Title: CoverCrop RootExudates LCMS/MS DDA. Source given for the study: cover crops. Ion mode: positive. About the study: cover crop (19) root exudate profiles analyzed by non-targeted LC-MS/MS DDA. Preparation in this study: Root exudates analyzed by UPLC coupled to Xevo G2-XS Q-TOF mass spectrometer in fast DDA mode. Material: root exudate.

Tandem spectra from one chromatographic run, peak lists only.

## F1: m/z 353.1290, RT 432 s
strong (>30%): 149.110 332.177 339.147
medium (5-30%): 93.071 131.089 221.149 260.038 267.126 335.213 336.271

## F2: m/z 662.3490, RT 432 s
strong (>30%): 59.047 117.089 151.088 175.132 207.062 233.178 512.322 552.953 614.283 654.312

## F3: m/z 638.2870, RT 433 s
strong (>30%): 155.071
medium (5-30%): 69.034 173.080 241.109 259.118 277.130 345.154
weak (<5%): 363.161

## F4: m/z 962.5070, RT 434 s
strong (>30%): 816.438 816.955 889.466 889.961 889.997 890.471 962.500
medium (5-30%): 733.816 735.910 817.448

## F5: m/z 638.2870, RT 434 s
strong (>30%): 155.071
medium (5-30%): 69.033 173.082 241.108 259.118 277.129 345.156 363.169
weak (<5%): 327.144 431.191

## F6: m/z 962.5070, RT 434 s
strong (>30%): 889.468 889.970 962.498
medium (5-30%): 129.056 660.273 720.428 733.307 734.320 816.448 890.480

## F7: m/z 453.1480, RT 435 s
strong (>30%): 195.063 281.101 367.137
medium (5-30%): 282.105 368.137

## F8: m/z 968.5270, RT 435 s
strong (>30%): 968.518
weak (<5%): 407.365 425.379 456.920 579.280 641.350 748.324 757.807

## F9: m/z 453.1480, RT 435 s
strong (>30%): 281.100 367.138
medium (5-30%): 195.063 282.105 368.141

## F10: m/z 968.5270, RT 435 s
strong (>30%): 968.519
weak (<5%): 407.373 425.382 426.395

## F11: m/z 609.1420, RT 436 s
strong (>30%): 179.030 265.110
medium (5-30%): 157.052 207.058 207.068 250.129 385.088 385.108 453.107 453.125

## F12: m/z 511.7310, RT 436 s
strong (>30%): 481.090 491.244 491.741
medium (5-30%): 261.025 271.052 271.065 335.031 407.080 477.264 491.232

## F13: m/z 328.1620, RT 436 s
strong (>30%): 112.040 194.119
medium (5-30%): 107.082 135.079 165.067 195.124 230.056 232.131 247.151 287.169

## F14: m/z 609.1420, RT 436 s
strong (>30%): 149.026 157.051 179.031 207.060 265.103 265.117 385.094 453.119
medium (5-30%): 453.134 454.126

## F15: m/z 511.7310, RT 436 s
strong (>30%): 271.057 481.089
medium (5-30%): 229.049 261.037 335.032 407.085 491.248 491.732 491.747 492.240

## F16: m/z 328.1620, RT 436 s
strong (>30%): 112.040 194.117
medium (5-30%): 112.048 135.087 160.991 161.098 195.115 195.123 203.041 232.127

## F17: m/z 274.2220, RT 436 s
strong (>30%): 91.053 105.075 114.113 163.142 174.127 189.151 244.117 256.261 259.142 260.141

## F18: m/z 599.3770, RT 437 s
strong (>30%): 119.086 173.136 203.183 215.182 217.197 247.210 257.226 299.127 423.365 581.378

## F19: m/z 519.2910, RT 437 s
strong (>30%): 447.296 448.306 461.142
medium (5-30%): 242.284 259.083 265.165 305.103 323.157 335.184 501.257

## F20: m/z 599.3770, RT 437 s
strong (>30%): 135.116 177.165 199.147 217.196 218.198 219.174 229.195 233.199 267.214 405.355

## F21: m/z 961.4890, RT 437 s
strong (>30%): 961.475
weak (<5%): 425.398 639.410 642.770 743.619 810.625 889.456 943.669 948.479 957.976

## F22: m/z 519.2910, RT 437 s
strong (>30%): 242.302 447.282 447.304
medium (5-30%): 208.153 242.284 430.289 461.155 474.384 478.292 501.323

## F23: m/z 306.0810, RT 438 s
strong (>30%): 79.055 95.090 121.067 147.078 147.088 149.097 161.098 176.119 211.158 215.093

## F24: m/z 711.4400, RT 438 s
strong (>30%): 711.449
weak (<5%): 175.150 263.109 291.166 401.241 470.181 537.273 591.154 694.207 694.532

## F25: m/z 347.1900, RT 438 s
strong (>30%): 306.113
medium (5-30%): 91.058 149.139 157.175 172.037 177.120 259.032 289.137 307.125 330.161

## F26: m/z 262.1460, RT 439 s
strong (>30%): 246.112 247.132 262.146
medium (5-30%): 121.033 122.071 162.128 233.111 234.134 246.131 248.130

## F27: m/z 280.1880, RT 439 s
strong (>30%): 202.051 202.060
medium (5-30%): 152.148 201.041 201.051 209.118 210.127 264.180 265.176 265.189

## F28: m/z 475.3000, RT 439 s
strong (>30%): 335.144 475.294
medium (5-30%): 125.099 157.111 173.132 187.111 331.194 349.280 379.282 394.078

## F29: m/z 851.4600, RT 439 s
strong (>30%): 851.461
weak (<5%): 165.100 311.151 389.186 552.205 568.678 729.275 821.756 840.962 849.229

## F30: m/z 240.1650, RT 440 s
strong (>30%): 111.045 130.159
medium (5-30%): 91.052 128.142 130.168 131.160 240.162

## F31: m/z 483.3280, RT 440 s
strong (>30%): 117.092 483.326
medium (5-30%): 139.088 175.131 305.239 403.253 448.209 448.237 466.157 466.245

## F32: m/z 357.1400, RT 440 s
strong (>30%): 93.037 109.105 131.054 153.133 214.221 215.181 271.175 276.207 290.737 357.141

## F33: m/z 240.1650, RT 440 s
strong (>30%): 111.046 130.158
medium (5-30%): 182.108 184.121 197.127 198.131 211.142 225.156
weak (<5%): 109.100 198.073

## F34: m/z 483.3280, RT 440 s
strong (>30%): 117.094
medium (5-30%): 59.047 59.056 133.089 175.126 229.177 265.118 384.125 466.262 483.328

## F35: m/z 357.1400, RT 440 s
strong (>30%): 101.059 107.090 115.048 134.978 172.093 204.988 215.068 299.190 340.226 343.130

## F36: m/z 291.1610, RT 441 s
strong (>30%): 82.029 93.071 105.068 112.076 127.051 148.103 149.099 196.124 249.158 273.195

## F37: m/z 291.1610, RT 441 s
strong (>30%): 119.087 121.103 127.049 128.056 139.102 143.081 157.110 164.103 210.111 251.146

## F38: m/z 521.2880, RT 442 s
strong (>30%): 135.082 196.153 228.108 292.179 401.172 424.347 462.277 463.248 481.236 487.186

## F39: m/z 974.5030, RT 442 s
strong (>30%): 204.184 335.065 353.074 422.363 439.355 441.372 442.369 600.393 636.425 738.300

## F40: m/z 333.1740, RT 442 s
strong (>30%): 103.053 107.056 143.081 143.098 154.050 170.095 179.087 293.190 295.144 326.956

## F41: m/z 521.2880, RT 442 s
strong (>30%): 85.067 144.076 252.110 284.131 312.182 333.174 349.207 385.157 440.094 487.137

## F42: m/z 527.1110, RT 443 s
strong (>30%): 103.042 117.088 135.057 203.116 301.232 393.223 427.209 432.264 471.229 514.716

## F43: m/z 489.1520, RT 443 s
strong (>30%): 149.023 189.053 207.066 265.101 265.113
medium (5-30%): 207.076 208.070 297.042 355.087 413.125

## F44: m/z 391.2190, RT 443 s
strong (>30%): 114.094 231.142 293.203 309.251 359.189 391.218
medium (5-30%): 249.116 262.108 308.206 350.247

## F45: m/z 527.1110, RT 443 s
strong (>30%): 59.054 103.077 117.090 184.074 389.275 400.221 441.162 456.292 458.069 509.265

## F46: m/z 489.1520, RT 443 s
strong (>30%): 149.025 189.055 207.064 207.073 265.106 355.080
medium (5-30%): 208.077 247.098 265.126 297.047

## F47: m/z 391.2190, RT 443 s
strong (>30%): 126.109 391.217
medium (5-30%): 114.088 114.096 151.113 166.125 207.066 240.191 240.200 309.159

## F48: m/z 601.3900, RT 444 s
strong (>30%): 177.170 189.162 191.180 201.162 203.181 229.197 378.752 403.125 407.365 584.334

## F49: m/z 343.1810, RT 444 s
strong (>30%): 81.038 95.084 151.120 156.997 239.084 242.095 287.203 297.168 302.089 303.165

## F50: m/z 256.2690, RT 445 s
strong (>30%): 144.174 171.107 184.116 185.119 199.131 212.143 213.152
medium (5-30%): 145.094 199.142 214.169

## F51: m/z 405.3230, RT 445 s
strong (>30%): 109.104 173.131 387.212
medium (5-30%): 119.086 137.138 147.119 161.141 243.215 335.287 388.212

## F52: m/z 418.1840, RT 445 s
strong (>30%): 135.079 221.115 226.194 244.216 251.138 270.230 357.233 359.045 359.059
medium (5-30%): 180.141

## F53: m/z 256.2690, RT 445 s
strong (>30%): 71.086 111.057 184.117 185.121 185.131 199.141 199.147 200.141 213.158
medium (5-30%): 211.048

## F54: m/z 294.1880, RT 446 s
strong (>30%): 91.050 93.075 95.087 133.071 135.089 147.117 158.109 162.144 194.047 227.125

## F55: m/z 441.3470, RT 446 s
strong (>30%): 95.086 109.100 121.102 123.119 133.101 161.133 175.149 203.184 247.209 423.369

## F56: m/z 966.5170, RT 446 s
strong (>30%): 966.505
weak (<5%): 265.179 353.071 522.125 524.141 613.353 784.666 818.273 949.554 957.408

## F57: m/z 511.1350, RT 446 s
strong (>30%): 229.048
medium (5-30%): 149.026 207.067 230.051 265.108 323.148 395.075 453.116
weak (<5%): 171.006 345.134

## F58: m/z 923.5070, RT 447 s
strong (>30%): 407.367
medium (5-30%): 177.163 187.152 189.165 191.186 201.170 203.180 257.231 408.375 923.497

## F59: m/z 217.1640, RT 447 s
strong (>30%): 95.085 105.072 119.087 147.120
medium (5-30%): 79.055 91.054 106.075 107.087 121.098 161.133

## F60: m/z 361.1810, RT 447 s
strong (>30%): 91.055 126.093 139.040 203.181 204.122 217.100 249.086 262.144 263.255 315.205

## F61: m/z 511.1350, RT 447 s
strong (>30%): 229.048
medium (5-30%): 149.022 207.066 230.052 265.108 323.151 395.073 453.116

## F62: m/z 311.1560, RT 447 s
strong (>30%): 209.118
medium (5-30%): 111.047 153.055 191.110 210.116 210.126
weak (<5%): 135.047 191.102 237.115

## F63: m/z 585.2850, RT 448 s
strong (>30%): 135.081 168.018 295.115 313.140 395.170 399.171 444.258 465.262 525.284
medium (5-30%): 526.279

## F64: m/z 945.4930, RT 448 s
strong (>30%): 945.479
weak (<5%): 241.091 443.345 443.377 475.313 521.108 619.362 623.399 632.268 937.518

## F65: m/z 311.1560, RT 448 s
strong (>30%): 209.111 209.123
medium (5-30%): 83.054 153.053 153.063 171.128 191.106 202.075 210.121 269.228

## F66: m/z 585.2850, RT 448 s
strong (>30%): 165.148 189.055 209.074 295.116 331.214 381.168 399.163 413.178 415.260 525.293

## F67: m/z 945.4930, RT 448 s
strong (>30%): 945.487
medium (5-30%): 927.444 927.575
weak (<5%): 419.149 442.390 690.982 829.436 875.567 878.873 937.612

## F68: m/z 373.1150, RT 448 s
strong (>30%): 91.060 133.101 183.125 184.146 271.119 333.169 355.191 355.213
medium (5-30%): 175.110 291.236

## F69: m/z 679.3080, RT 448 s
strong (>30%): 265.112 355.093 471.166
medium (5-30%): 265.122 437.242 580.315 581.942 582.765 604.320 645.246

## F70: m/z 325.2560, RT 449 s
strong (>30%): 100.112 180.175 208.171
medium (5-30%): 83.088 93.069 100.118 107.090 110.096 131.074 181.175

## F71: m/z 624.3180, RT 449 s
strong (>30%): 624.324
medium (5-30%): 187.144 229.168 289.154 322.160 405.148 436.228 561.746 585.184 604.317

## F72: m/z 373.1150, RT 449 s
strong (>30%): 97.070 119.086 121.087 133.107 235.085 255.205 333.175 355.188 355.239 356.133

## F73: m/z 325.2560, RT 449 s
strong (>30%): 180.176 208.172
medium (5-30%): 83.085 100.116 111.109 143.096 163.154 173.136 209.175 226.180

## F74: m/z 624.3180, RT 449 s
strong (>30%): 281.067 393.149 493.358 502.454 518.789 550.315 554.193 567.255 597.854 607.155

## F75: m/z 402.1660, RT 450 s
strong (>30%): 135.081
medium (5-30%): 81.075 107.049 121.140 145.104 148.122 149.061 221.145 233.102 289.189

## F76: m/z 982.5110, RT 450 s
strong (>30%): 982.522
medium (5-30%): 480.361 662.750 768.768 830.602 880.929 978.474
weak (<5%): 262.071 436.860 555.175

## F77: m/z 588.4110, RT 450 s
strong (>30%): 59.051 117.092 117.100 157.125 175.141 212.178 233.176 525.314 571.405
medium (5-30%): 111.083

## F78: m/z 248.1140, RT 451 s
strong (>30%): 189.073 191.073 232.114
medium (5-30%): 83.061 143.089 145.112 151.032 219.110 231.177 232.102

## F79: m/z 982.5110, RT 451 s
strong (>30%): 982.502
weak (<5%): 218.036 373.126 602.984 740.313 839.456 852.420 856.779 916.388 919.804

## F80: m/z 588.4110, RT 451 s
strong (>30%): 104.113 117.090 117.097 157.122 175.134 233.168 420.199 524.349 543.272 568.613

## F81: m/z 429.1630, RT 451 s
strong (>30%): 127.041 135.080 147.082 182.121 201.161 222.164 245.191 375.246 388.221 411.168

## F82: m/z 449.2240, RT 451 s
strong (>30%): 431.240
medium (5-30%): 79.055 114.099 119.097 131.093 173.134 183.053 380.657 409.211 432.255

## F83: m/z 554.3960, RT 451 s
strong (>30%): 89.062 193.062 229.073 259.157 309.183 327.123 368.107 368.732 397.219 435.132

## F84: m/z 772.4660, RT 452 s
strong (>30%): 215.130 259.157 303.185
medium (5-30%): 215.142 216.133 306.178 347.212 595.216 737.422 741.292

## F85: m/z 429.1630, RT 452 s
strong (>30%): 147.080 173.143 202.140 245.188 289.208 289.223 305.199 336.200 347.213 389.197

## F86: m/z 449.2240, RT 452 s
strong (>30%): 431.239 432.243 449.219
medium (5-30%): 147.052 175.124 187.158 247.196 307.167 321.205 431.281

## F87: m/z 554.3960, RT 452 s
strong (>30%): 135.087 207.068 269.090 296.084 338.138 421.291 467.142 515.180 536.280 537.294

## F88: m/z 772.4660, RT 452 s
strong (>30%): 215.123 215.132 737.443 772.474
medium (5-30%): 347.213 408.745 471.270 517.305 738.410 758.736

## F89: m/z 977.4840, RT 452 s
strong (>30%): 977.472
weak (<5%): 479.350 538.286 546.683 575.337 630.534 655.389 760.070 877.431 952.818

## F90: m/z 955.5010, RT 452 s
strong (>30%): 421.348 439.359 440.359 955.487
medium (5-30%): 245.193 422.360 423.383 457.370 597.381 809.438

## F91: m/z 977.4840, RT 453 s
strong (>30%): 474.142 499.685 619.113 627.078 638.413 650.519 655.399 848.902 951.081 960.306

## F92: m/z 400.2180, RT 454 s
strong (>30%): 135.081 166.030 266.178 299.046 305.214 336.196 359.190 383.174 386.119 400.220

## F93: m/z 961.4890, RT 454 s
strong (>30%): 961.480
weak (<5%): 307.160 647.751 775.870 917.462 926.541 935.311 944.494 949.399 955.276

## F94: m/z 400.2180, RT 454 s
strong (>30%): 110.109 128.044 135.079 194.105 211.107 263.120 266.185 273.138 284.097 319.233

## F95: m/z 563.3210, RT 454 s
strong (>30%): 298.255 450.264 460.943 514.759 523.262 523.303 523.326 529.213 546.103 546.279

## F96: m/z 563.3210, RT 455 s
strong (>30%): 96.101 115.047 149.029 184.079 320.217 425.010 449.539 493.355 504.812 528.253

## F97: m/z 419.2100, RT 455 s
strong (>30%): 157.100 197.135 217.095 221.175 240.267 256.203 291.243 331.205 357.242 401.240

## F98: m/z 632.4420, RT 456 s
strong (>30%): 117.091 175.134 207.076 233.179 372.284 373.279 439.356 451.335 573.378 615.455

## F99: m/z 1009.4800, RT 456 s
strong (>30%): 514.335 519.189 760.294 808.344 942.934 961.540 972.362 991.461 993.363 993.438

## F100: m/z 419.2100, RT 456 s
strong (>30%): 322.285 357.242 358.261 401.238 419.209
medium (5-30%): 135.084 161.137 217.197 358.236 401.227

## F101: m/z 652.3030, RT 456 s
strong (>30%): 69.036 114.098 155.070 169.088 246.132 259.125 359.179 385.256 523.281 633.321

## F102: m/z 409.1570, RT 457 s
strong (>30%): 369.205
medium (5-30%): 100.112 123.121 159.119 161.132 175.148 193.202 243.129 363.260 381.149

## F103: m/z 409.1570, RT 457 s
strong (>30%): 369.201
medium (5-30%): 95.086 109.100 133.104 203.180 267.216 267.228 287.137 347.283 381.161

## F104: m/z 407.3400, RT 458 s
strong (>30%): 95.086 107.085 109.102 121.103 123.119 133.101 135.119 147.118 189.166 203.178

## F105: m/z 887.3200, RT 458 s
strong (>30%): 887.321
medium (5-30%): 215.181 425.378 593.751 815.318 843.329 844.337
weak (<5%): 177.167 217.200 578.279

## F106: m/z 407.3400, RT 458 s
strong (>30%): 95.085 107.091 109.101 121.102 123.118 133.103 135.116 161.129 189.163 217.193

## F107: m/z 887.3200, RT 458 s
strong (>30%): 425.381 795.743 843.324 887.312
medium (5-30%): 151.156 177.164 215.141 215.184 675.742 815.333

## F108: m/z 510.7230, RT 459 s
strong (>30%): 481.086
medium (5-30%): 173.133 261.035 335.032 407.079 407.092 482.109 490.225 490.239 490.734

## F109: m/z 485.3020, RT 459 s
strong (>30%): 439.318 440.321 441.301
medium (5-30%): 191.153 205.160 233.159 421.324 467.308 467.331 468.322

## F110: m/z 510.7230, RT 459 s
strong (>30%): 481.085 490.735
medium (5-30%): 175.150 261.027 335.027 407.080 481.105 490.226 490.243 491.231

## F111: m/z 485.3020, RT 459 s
strong (>30%): 439.322 467.316
medium (5-30%): 205.158 233.156 403.295 421.313 440.321 441.300 442.302 468.318

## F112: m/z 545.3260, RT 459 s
strong (>30%): 485.327 486.330
medium (5-30%): 439.323 467.320

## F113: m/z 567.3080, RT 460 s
strong (>30%): 119.087 321.178 345.110 453.128 461.366 462.094 494.794 506.334 526.318 526.336

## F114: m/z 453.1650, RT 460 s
strong (>30%): 100.112 199.154 201.159 205.159 205.170 215.180 259.168 302.229 319.116 407.341

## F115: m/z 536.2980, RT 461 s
strong (>30%): 292.188 292.204
medium (5-30%): 213.125 282.068 293.189 293.202 348.223 357.245 449.048 474.793

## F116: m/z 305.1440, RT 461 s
strong (>30%): 89.976 91.053 121.100 124.048 175.118 186.052 247.134 265.163
medium (5-30%): 105.035 201.163

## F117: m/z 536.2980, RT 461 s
strong (>30%): 292.186 348.213 496.151
medium (5-30%): 153.094 182.091 349.142 365.122 430.343 477.277 519.300

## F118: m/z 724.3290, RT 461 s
strong (>30%): 155.071 241.108 259.117 345.156
medium (5-30%): 69.032 173.081 277.129 327.145 345.142 431.194
